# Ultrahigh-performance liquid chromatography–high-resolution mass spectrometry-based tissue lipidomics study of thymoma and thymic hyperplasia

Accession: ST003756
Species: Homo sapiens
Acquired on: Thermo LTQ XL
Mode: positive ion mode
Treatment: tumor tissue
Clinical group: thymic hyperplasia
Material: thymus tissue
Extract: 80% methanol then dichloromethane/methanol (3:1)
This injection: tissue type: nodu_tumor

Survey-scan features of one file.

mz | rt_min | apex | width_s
228.149 | 4.72 | 4.7e3 | 54
145.169 | 4.74 | 6.8e4 | 8
698.496 | 4.74 | 1.0e4 | 9
758.529 | 4.74 | 3.9e3 | 9
670.464 | 4.74 | 3.3e3 | 10
544.434 | 4.76 | 1.4e4 | 7
670.238 | 4.76 | 7.5e3 | 8
426.311 | 4.76 | 7.0e3 | 8
464.371 | 4.76 | 6.4e3 | 79
658.621 | 4.76 | 4.4e3 | 52
437.343 | 4.78 | 1.9e4 | 98
182.165 | 4.78 | 7.0e3 | 72
196.789 | 4.78 | 5.0e3 | 13
615.447 | 4.78 | 4.1e3 | 10
800.577 | 4.82 | 4.7e4 | 9
385.344 | 4.82 | 5.7e3 | 9
416.371 | 4.82 | 3.8e3 | 88
516.424 | 4.84 | 5.0e4 | 10
726.527 | 4.84 | 5.7e3 | 9
744.573 | 4.84 | 3.1e3 | 10
138.054 | 4.86 | 8.7e3 | 171
826.592 | 4.86 | 8.0e3 | 23
876.650 | 4.86 | 3.4e3 | 10
574.423 | 4.88 | 1.6e4 | 8
780.550 | 4.88 | 1.3e4 | 8
198.686 | 4.90 | 3.2e3 | 9
686.180 | 4.94 | 4.1e4 | 15
548.516 | 4.96 | 3.0e4 | 7
214.089 | 4.96 | 1.1e4 | 354
185.164 | 4.97 | 7.6e3 | 181
827.595 | 4.97 | 5.5e3 | 19
196.790 | 4.97 | 5.1e3 | 6
593.435 | 4.97 | 4.4e3 | 9
776.576 | 5.05 | 3.9e3 | 19
698.179 | 5.05 | 3.6e3 | 12
115.122 | 5.07 | 5.9e4 | 13
714.210 | 5.07 | 1.1e4 | 14
686.554 | 5.07 | 5.3e3 | 10
574.532 | 5.09 | 1.2e4 | 8
680.579 | 5.11 | 5.2e3 | 20
